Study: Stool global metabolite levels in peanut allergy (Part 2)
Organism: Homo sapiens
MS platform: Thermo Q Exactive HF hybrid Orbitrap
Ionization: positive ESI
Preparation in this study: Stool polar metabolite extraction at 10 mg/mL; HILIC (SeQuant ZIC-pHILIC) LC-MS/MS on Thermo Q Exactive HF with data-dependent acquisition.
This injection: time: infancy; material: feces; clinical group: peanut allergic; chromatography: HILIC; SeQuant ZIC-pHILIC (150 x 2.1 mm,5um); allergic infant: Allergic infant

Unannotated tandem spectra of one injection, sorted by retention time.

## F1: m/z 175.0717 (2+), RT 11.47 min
56.050 / 17, 68.050 / 7, 83.061 / 22, 84.045 / 51, 102.056 / 3, 111.056 / 14, 129.066 / 22, 130.050 / 23, 157.061 / 50, 175.071 / 100

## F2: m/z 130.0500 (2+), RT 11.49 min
56.050 / 5, 84.045 / 100, 84.081 / 7, 130.050 / 26

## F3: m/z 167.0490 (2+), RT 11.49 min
108.012 / 10, 126.022 / 100

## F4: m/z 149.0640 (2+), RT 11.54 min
56.050 / 2, 57.054 / 7, 72.054 / 2, 84.045 / 31, 85.048 / 100, 85.966 / 2, 102.056 / 6, 103.059 / 31, 131.054 / 38, 149.064 / 14

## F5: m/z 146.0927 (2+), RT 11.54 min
60.056 / 10, 60.082 / 8, 81.034 / 11, 82.066 / 10, 86.061 / 32, 87.045 / 52, 104.071 / 12, 128.071 / 16, 128.082 / 10, 146.093 / 100

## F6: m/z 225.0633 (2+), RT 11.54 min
56.050 / 4, 67.055 / 4, 84.082 / 100, 96.045 / 26, 130.087 / 77, 180.102 / 3

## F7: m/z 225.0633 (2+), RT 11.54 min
56.050 / 5, 67.055 / 5, 84.082 / 100, 85.066 / 1, 96.045 / 28, 130.087 / 79, 180.102 / 3

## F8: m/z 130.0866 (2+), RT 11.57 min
56.050 / 5, 84.045 / 100, 84.081 / 8, 130.086 / 4

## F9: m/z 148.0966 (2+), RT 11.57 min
56.050 / 9, 84.045 / 100, 85.029 / 2, 102.055 / 32, 130.050 / 32, 148.097 / 3

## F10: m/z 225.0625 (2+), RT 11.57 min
56.050 / 7, 67.055 / 6, 84.081 / 100, 85.065 / 1, 96.045 / 28, 130.086 / 63, 180.102 / 2

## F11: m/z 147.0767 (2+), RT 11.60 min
56.050 / 5, 78.745 / 1, 78.778 / 1, 78.818 / 1, 82.282 / 1, 84.045 / 100, 101.072 / 8, 102.056 / 4, 130.050 / 92, 147.076 / 8

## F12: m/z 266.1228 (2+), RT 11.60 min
69.034 / 6, 86.061 / 5, 87.045 / 8, 98.061 / 9, 132.077 / 5, 171.149 / 7, 182.081 / 5, 230.102 / 13, 248.113 / 100, 266.125 / 63

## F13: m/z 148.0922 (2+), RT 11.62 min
56.050 / 8, 84.045 / 100, 85.029 / 2, 102.055 / 30, 130.050 / 32

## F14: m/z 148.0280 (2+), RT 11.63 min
56.050 / 7, 84.045 / 100, 85.029 / 2, 102.055 / 32, 130.050 / 33

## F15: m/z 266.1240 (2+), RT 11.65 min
86.061 / 6, 87.045 / 7, 98.061 / 7, 132.077 / 12, 134.081 / 7, 171.150 / 12, 182.081 / 5, 230.102 / 13, 248.113 / 100, 266.125 / 81

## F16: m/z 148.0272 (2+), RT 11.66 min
56.050 / 9, 84.045 / 100, 85.029 / 2, 102.055 / 28, 130.050 / 30, 131.034 / 2

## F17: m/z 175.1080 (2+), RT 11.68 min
56.050 / 30, 68.050 / 14, 83.061 / 44, 84.045 / 95, 111.056 / 29, 115.087 / 14, 129.066 / 50, 130.050 / 46, 157.061 / 100, 158.081 / 13

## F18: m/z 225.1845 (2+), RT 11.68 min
56.050 / 5, 67.055 / 4, 84.081 / 100, 96.045 / 26, 130.087 / 72, 180.102 / 3

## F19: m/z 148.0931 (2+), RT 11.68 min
56.050 / 7, 84.045 / 100, 85.029 / 2, 102.055 / 34, 130.050 / 37

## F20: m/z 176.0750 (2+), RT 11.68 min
68.050 / 19, 84.045 / 21, 84.064 / 15, 85.048 / 35, 114.056 / 24, 130.070 / 16, 131.054 / 21, 158.064 / 49, 158.081 / 14, 176.075 / 100

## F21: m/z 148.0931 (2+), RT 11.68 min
56.050 / 8, 84.045 / 100, 85.029 / 2, 102.056 / 30, 130.050 / 32

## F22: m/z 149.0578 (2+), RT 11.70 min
56.050 / 4, 57.054 / 7, 84.045 / 31, 85.048 / 100, 102.056 / 9, 103.059 / 30, 131.054 / 43

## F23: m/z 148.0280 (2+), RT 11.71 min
56.050 / 9, 84.045 / 100, 85.029 / 2, 102.056 / 30, 130.050 / 31

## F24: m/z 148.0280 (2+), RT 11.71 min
56.050 / 8, 84.045 / 100, 85.029 / 2, 102.055 / 32, 130.050 / 30

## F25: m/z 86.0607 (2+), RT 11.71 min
68.050 / 5, 69.034 / 100, 86.061 / 56

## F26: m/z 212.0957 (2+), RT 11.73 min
58.066 / 5, 59.050 / 1, 70.066 / 1, 72.082 / 5, 88.076 / 3, 90.092 / 3, 96.045 / 1, 123.011 / 3, 168.069 / 2, 212.095 / 100

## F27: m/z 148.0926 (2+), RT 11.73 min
56.050 / 10, 84.045 / 100, 85.029 / 1, 102.055 / 27, 130.050 / 27

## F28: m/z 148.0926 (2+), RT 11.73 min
56.050 / 9, 84.045 / 100, 102.055 / 30, 130.050 / 29

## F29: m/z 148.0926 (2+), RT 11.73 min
56.050 / 9, 84.045 / 100, 85.029 / 2, 102.055 / 31, 130.050 / 31

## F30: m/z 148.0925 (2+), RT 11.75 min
56.050 / 8, 84.045 / 100, 85.029 / 2, 102.056 / 32, 130.050 / 36

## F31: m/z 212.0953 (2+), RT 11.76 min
58.066 / 5, 59.050 / 1, 70.066 / 1, 72.082 / 4, 88.076 / 2, 90.092 / 3, 96.045 / 2, 123.012 / 4, 212.095 / 100

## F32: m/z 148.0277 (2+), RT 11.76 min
56.050 / 9, 84.045 / 100, 85.029 / 2, 102.056 / 30, 130.050 / 31

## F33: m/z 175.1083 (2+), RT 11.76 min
56.050 / 35, 70.066 / 15, 83.061 / 41, 84.045 / 98, 111.056 / 30, 115.087 / 24, 129.066 / 52, 130.050 / 48, 157.061 / 100, 158.081 / 22

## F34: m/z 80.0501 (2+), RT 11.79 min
53.039 / 2, 80.050 / 100

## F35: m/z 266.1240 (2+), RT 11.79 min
84.081 / 6, 90.056 / 10, 98.061 / 6, 116.071 / 13, 132.077 / 31, 133.081 / 6, 134.081 / 13, 171.150 / 22, 248.113 / 26, 266.125 / 100

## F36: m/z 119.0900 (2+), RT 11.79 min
55.055 / 15, 56.050 / 17, 56.058 / 47, 57.054 / 25, 60.053 / 9, 84.053 / 18, 101.060 / 7, 101.080 / 32, 102.064 / 100, 119.090 / 15

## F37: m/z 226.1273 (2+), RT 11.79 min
56.050 / 7, 67.055 / 4, 68.058 / 3, 84.081 / 85, 85.085 / 65, 96.045 / 24, 97.048 / 14, 130.086 / 49, 131.090 / 53, 226.127 / 100

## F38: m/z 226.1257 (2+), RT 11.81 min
56.050 / 6, 67.055 / 5, 68.058 / 4, 84.081 / 84, 85.085 / 66, 96.045 / 24, 97.048 / 16, 130.086 / 52, 131.090 / 56, 226.127 / 100

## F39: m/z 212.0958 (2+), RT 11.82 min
58.066 / 5, 72.082 / 4, 88.076 / 2, 90.092 / 3, 96.045 / 7, 122.061 / 1, 123.011 / 3, 166.051 / 2, 168.068 / 2, 212.095 / 100

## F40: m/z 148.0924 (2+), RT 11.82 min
56.050 / 5, 84.045 / 100, 102.056 / 36, 130.050 / 41

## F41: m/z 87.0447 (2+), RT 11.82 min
69.034 / 2, 70.038 / 9, 78.197 / 1, 78.271 / 1, 81.620 / 1, 85.409 / 1, 85.467 / 1, 85.526 / 1, 87.045 / 100, 96.228 / 1

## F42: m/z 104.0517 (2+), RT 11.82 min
68.050 / 3, 69.034 / 28, 86.061 / 26, 87.045 / 100

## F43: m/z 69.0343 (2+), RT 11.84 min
53.003 / 2, 54.125 / 2, 69.034 / 100, 72.067 / 2, 78.469 / 3, 78.538 / 3, 81.995 / 2, 82.069 / 3, 82.100 / 2, 89.884 / 2

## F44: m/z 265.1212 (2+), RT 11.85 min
73.029 / 2, 74.033 / 1, 90.056 / 10, 91.053 / 1, 91.059 / 5, 132.077 / 32, 133.081 / 21, 265.122 / 100

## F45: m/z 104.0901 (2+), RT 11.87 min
68.050 / 3, 69.034 / 29, 86.061 / 26, 87.045 / 100

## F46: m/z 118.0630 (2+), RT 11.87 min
55.055 / 55, 56.050 / 41, 59.050 / 14, 72.081 / 5, 82.066 / 4, 83.050 / 19, 100.076 / 35, 101.060 / 100

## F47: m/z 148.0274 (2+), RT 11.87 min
56.050 / 7, 84.045 / 100, 102.055 / 34, 130.050 / 37

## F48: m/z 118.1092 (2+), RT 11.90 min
55.055 / 57, 56.050 / 39, 59.050 / 14, 72.082 / 4, 82.066 / 4, 83.050 / 19, 100.076 / 31, 101.060 / 100

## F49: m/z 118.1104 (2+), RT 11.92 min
55.055 / 57, 56.050 / 43, 59.050 / 16, 72.081 / 4, 82.066 / 4, 83.050 / 17, 100.076 / 35, 101.060 / 100

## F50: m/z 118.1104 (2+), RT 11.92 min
55.055 / 43, 56.050 / 31, 59.050 / 11, 72.081 / 4, 82.066 / 3, 83.050 / 16, 100.076 / 33, 101.060 / 100

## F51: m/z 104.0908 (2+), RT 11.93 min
68.050 / 2, 69.034 / 29, 86.061 / 26, 87.045 / 100

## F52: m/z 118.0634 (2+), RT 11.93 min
55.055 / 50, 56.050 / 37, 59.050 / 13, 72.081 / 3, 82.066 / 4, 83.050 / 18, 100.076 / 33, 101.060 / 100

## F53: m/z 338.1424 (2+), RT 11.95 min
67.055 / 6, 69.034 / 4, 80.050 / 2, 81.034 / 4, 95.050 / 7, 97.029 / 6, 284.113 / 6, 302.123 / 24, 320.134 / 100, 338.145 / 95

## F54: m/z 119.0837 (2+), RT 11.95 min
55.055 / 15, 56.050 / 16, 56.058 / 41, 57.054 / 24, 59.050 / 7, 60.053 / 7, 84.053 / 18, 101.060 / 7, 101.080 / 33, 102.064 / 100

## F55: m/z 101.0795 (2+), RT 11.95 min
53.039 / 2, 55.055 / 100, 56.050 / 2, 57.054 / 3, 59.050 / 33, 83.050 / 18

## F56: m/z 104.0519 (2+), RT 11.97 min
68.050 / 3, 69.034 / 26, 86.061 / 26, 87.045 / 100

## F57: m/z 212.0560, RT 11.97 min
58.066 / 5, 72.082 / 10, 88.076 / 4, 90.092 / 9, 96.045 / 20, 122.060 / 3, 123.011 / 13, 166.050 / 7, 168.068 / 7, 212.057 / 100

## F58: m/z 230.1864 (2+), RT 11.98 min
58.066 / 2, 72.045 / 4, 72.082 / 2, 100.076 / 60, 114.092 / 5, 131.118 / 1, 213.160 / 4, 230.187 / 100

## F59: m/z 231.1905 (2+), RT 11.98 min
58.066 / 2, 72.045 / 3, 72.082 / 1, 73.049 / 1, 100.076 / 30, 101.080 / 23, 114.092 / 2, 115.095 / 2, 214.163 / 3, 231.190 / 100

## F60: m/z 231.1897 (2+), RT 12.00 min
58.066 / 2, 72.045 / 3, 72.082 / 1, 73.049 / 1, 100.076 / 33, 101.080 / 23, 114.092 / 2, 115.095 / 2, 214.163 / 4, 231.190 / 100

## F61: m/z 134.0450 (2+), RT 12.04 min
70.030 / 5, 71.050 / 2, 74.024 / 100, 78.756 / 2, 78.780 / 2, 86.081 / 2, 88.040 / 77, 107.888 / 2, 116.035 / 15, 134.045 / 12

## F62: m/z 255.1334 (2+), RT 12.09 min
56.050 / 5, 67.055 / 5, 84.081 / 100, 108.045 / 17, 125.072 / 1, 126.055 / 48, 130.086 / 64, 210.113 / 1, 255.134 / 86

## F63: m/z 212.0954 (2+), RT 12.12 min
58.066 / 6, 59.050 / 1, 72.082 / 4, 88.076 / 3, 90.092 / 3, 96.045 / 3, 123.011 / 3, 166.050 / 1, 168.069 / 1, 212.095 / 100

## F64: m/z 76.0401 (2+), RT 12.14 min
58.938 / 15, 76.040 / 100, 77.947 / 16, 78.130 / 15, 78.135 / 14, 81.636 / 14, 81.641 / 14, 85.394 / 16, 85.448 / 15, 90.722 / 14

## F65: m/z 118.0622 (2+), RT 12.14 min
55.055 / 54, 56.050 / 38, 59.050 / 13, 72.081 / 6, 82.066 / 4, 83.050 / 18, 100.076 / 31, 101.060 / 100

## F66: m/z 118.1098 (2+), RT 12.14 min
55.055 / 61, 56.050 / 45, 59.050 / 17, 72.082 / 5, 82.066 / 4, 83.050 / 20, 100.076 / 35, 101.060 / 100

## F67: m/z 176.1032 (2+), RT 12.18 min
70.066 / 61, 84.045 / 9, 112.040 / 3, 113.071 / 27, 114.055 / 6, 115.087 / 10, 116.071 / 5, 130.050 / 2, 159.076 / 100, 176.104 / 4

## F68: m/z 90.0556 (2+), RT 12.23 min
72.045 / 9, 72.082 / 100, 72.225 / 9, 75.328 / 8, 78.638 / 10, 78.757 / 8, 85.951 / 9, 90.056 / 54, 96.225 / 10, 107.880 / 9

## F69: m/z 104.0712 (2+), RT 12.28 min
68.050 / 2, 69.034 / 25, 86.061 / 27, 87.045 / 100, 104.071 / 6

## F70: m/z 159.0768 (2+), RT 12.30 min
70.066 / 100, 86.061 / 2, 100.076 / 2, 101.060 / 4, 113.071 / 64, 114.055 / 12, 115.087 / 9, 116.071 / 3, 118.087 / 5, 159.076 / 33

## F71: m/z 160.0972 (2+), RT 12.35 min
70.066 / 5, 71.069 / 9, 79.055 / 10, 81.071 / 7, 96.081 / 23, 100.076 / 3, 114.075 / 6, 124.076 / 16, 142.086 / 33, 160.097 / 100

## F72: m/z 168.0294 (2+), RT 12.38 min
56.050 / 2, 66.035 / 3, 78.035 / 2, 94.029 / 23, 112.040 / 1, 122.024 / 3, 140.034 / 46, 150.019 / 1, 168.029 / 100

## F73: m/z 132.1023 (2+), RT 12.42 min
54.126 / 3, 69.071 / 9, 81.605 / 3, 85.387 / 3, 86.097 / 100, 96.082 / 7, 96.225 / 3, 114.092 / 4, 115.076 / 3, 132.102 / 19

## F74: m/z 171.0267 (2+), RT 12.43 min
72.045 / 21, 77.893 / 7, 84.045 / 65, 85.216 / 8, 86.364 / 7, 89.072 / 18, 125.108 / 29, 126.092 / 9, 130.050 / 100, 171.026 / 43

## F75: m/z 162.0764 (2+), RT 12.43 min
60.045 / 15, 69.034 / 19, 84.045 / 21, 85.029 / 12, 96.045 / 31, 97.029 / 66, 115.039 / 29, 127.039 / 19, 144.066 / 99, 162.076 / 100

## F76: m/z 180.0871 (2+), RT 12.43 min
56.966 / 7, 69.034 / 7, 78.636 / 3, 96.045 / 12, 97.029 / 10, 127.040 / 6, 144.066 / 39, 145.051 / 3, 162.076 / 100, 180.087 / 8

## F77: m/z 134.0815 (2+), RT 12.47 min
70.066 / 5, 71.050 / 100, 74.025 / 6, 75.968 / 6, 88.076 / 6, 98.061 / 38, 99.045 / 14, 116.071 / 13, 117.055 / 13, 134.081 / 38

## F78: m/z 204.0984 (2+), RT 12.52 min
74.072 / 2, 88.040 / 14, 90.056 / 1, 100.076 / 2, 126.055 / 4, 138.055 / 3, 144.066 / 1, 162.077 / 3, 186.088 / 7, 204.098 / 100

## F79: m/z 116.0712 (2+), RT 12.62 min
55.019 / 23, 56.050 / 28, 70.066 / 100, 78.374 / 3, 85.446 / 3, 96.230 / 3, 98.061 / 69, 107.887 / 4, 116.071 / 35, 120.853 / 3

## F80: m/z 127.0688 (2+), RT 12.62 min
70.066 / 45, 77.931 / 6, 77.992 / 5, 81.431 / 6, 95.037 / 6, 96.045 / 100, 122.061 / 6, 127.068 / 38, 193.097 / 30, 194.082 / 38

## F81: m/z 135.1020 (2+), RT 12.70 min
57.054 / 10, 73.066 / 47, 75.562 / 10, 75.655 / 13, 78.880 / 10, 86.212 / 10, 86.260 / 11, 86.360 / 12, 99.064 / 100, 117.075 / 32

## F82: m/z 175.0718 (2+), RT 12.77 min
60.056 / 3, 61.040 / 8, 69.034 / 6, 70.066 / 1, 79.188 / 1, 89.035 / 7, 97.029 / 9, 107.883 / 1, 114.055 / 5, 175.072 / 100

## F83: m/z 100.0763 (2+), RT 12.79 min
55.055 / 2, 56.050 / 21, 72.082 / 2, 77.945 / 1, 78.140 / 1, 81.789 / 1, 82.066 / 4, 83.086 / 2, 85.553 / 1, 100.076 / 100

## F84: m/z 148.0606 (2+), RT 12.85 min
56.050 / 10, 82.735 / 1, 82.786 / 1, 84.045 / 100, 85.029 / 1, 102.055 / 32, 130.050 / 33, 130.087 / 1, 148.060 / 12

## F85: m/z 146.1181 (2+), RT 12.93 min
60.082 / 46, 69.071 / 14, 75.101 / 3, 78.396 / 4, 78.401 / 3, 82.066 / 3, 85.812 / 3, 87.045 / 41, 100.076 / 4, 146.118 / 100

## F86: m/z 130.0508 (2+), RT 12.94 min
75.486 / 4, 78.673 / 4, 78.743 / 5, 82.206 / 4, 84.045 / 100, 84.082 / 15, 94.315 / 4, 94.328 / 4, 130.050 / 16, 131.674 / 4

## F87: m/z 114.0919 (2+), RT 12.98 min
69.071 / 6, 72.629 / 2, 79.022 / 2, 79.055 / 10, 79.169 / 2, 79.196 / 2, 82.620 / 2, 86.507 / 2, 96.081 / 6, 114.092 / 100

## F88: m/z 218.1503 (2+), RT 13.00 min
56.050 / 4, 72.082 / 22, 84.045 / 40, 84.081 / 7, 100.076 / 4, 102.055 / 9, 182.128 / 2, 183.113 / 48, 200.139 / 100, 218.151 / 27

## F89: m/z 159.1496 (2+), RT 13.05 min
70.066 / 2, 71.050 / 6, 72.082 / 50, 78.837 / 2, 78.842 / 2, 82.380 / 2, 100.076 / 5, 118.086 / 1, 142.123 / 100, 159.149 / 44

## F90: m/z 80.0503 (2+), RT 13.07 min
53.040 / 2, 80.050 / 100

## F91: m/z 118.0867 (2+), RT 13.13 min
55.055 / 69, 56.050 / 34, 59.050 / 11, 72.082 / 100, 75.817 / 3, 82.066 / 9, 83.050 / 14, 100.076 / 48, 101.060 / 94, 118.087 / 43

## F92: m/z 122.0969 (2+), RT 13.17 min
72.629 / 2, 75.753 / 2, 79.055 / 10, 79.083 / 2, 82.638 / 2, 82.669 / 2, 86.356 / 2, 103.055 / 3, 105.070 / 100, 122.097 / 5

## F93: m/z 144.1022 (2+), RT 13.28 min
78.039 / 1, 80.050 / 3, 81.070 / 4, 82.066 / 9, 97.029 / 1, 98.061 / 5, 108.081 / 5, 109.065 / 2, 126.092 / 14, 144.102 / 100

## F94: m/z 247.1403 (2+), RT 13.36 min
70.066 / 58, 115.087 / 5, 116.071 / 17, 132.077 / 12, 133.097 / 9, 158.093 / 7, 159.077 / 10, 202.119 / 6, 229.129 / 6, 247.140 / 100

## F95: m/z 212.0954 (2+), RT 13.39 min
58.066 / 5, 59.050 / 1, 72.082 / 4, 88.076 / 2, 90.092 / 3, 123.011 / 3, 168.069 / 1, 212.095 / 100

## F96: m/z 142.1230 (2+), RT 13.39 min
55.055 / 4, 71.050 / 12, 72.081 / 11, 75.436 / 3, 78.750 / 3, 86.130 / 3, 88.076 / 4, 100.076 / 14, 142.123 / 100, 153.681 / 3

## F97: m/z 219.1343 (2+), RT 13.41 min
56.051 / 5, 70.066 / 6, 72.082 / 5, 84.082 / 100, 86.061 / 5, 130.087 / 83, 173.128 / 6, 201.143 / 8, 202.071 / 13, 219.134 / 54

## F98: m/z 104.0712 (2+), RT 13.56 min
58.066 / 22, 69.034 / 26, 75.757 / 4, 77.939 / 4, 79.108 / 4, 82.650 / 4, 86.061 / 35, 87.045 / 100, 104.071 / 22, 107.873 / 4

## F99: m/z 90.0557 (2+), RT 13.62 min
72.082 / 100, 75.426 / 10, 75.437 / 11, 78.766 / 12, 78.846 / 10, 78.923 / 11, 90.056 / 13, 99.325 / 12, 104.229 / 12, 107.875 / 12

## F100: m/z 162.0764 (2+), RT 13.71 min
60.045 / 11, 69.034 / 12, 84.045 / 25, 96.045 / 12, 97.029 / 69, 115.040 / 25, 126.055 / 20, 127.040 / 31, 144.066 / 100, 162.076 / 98
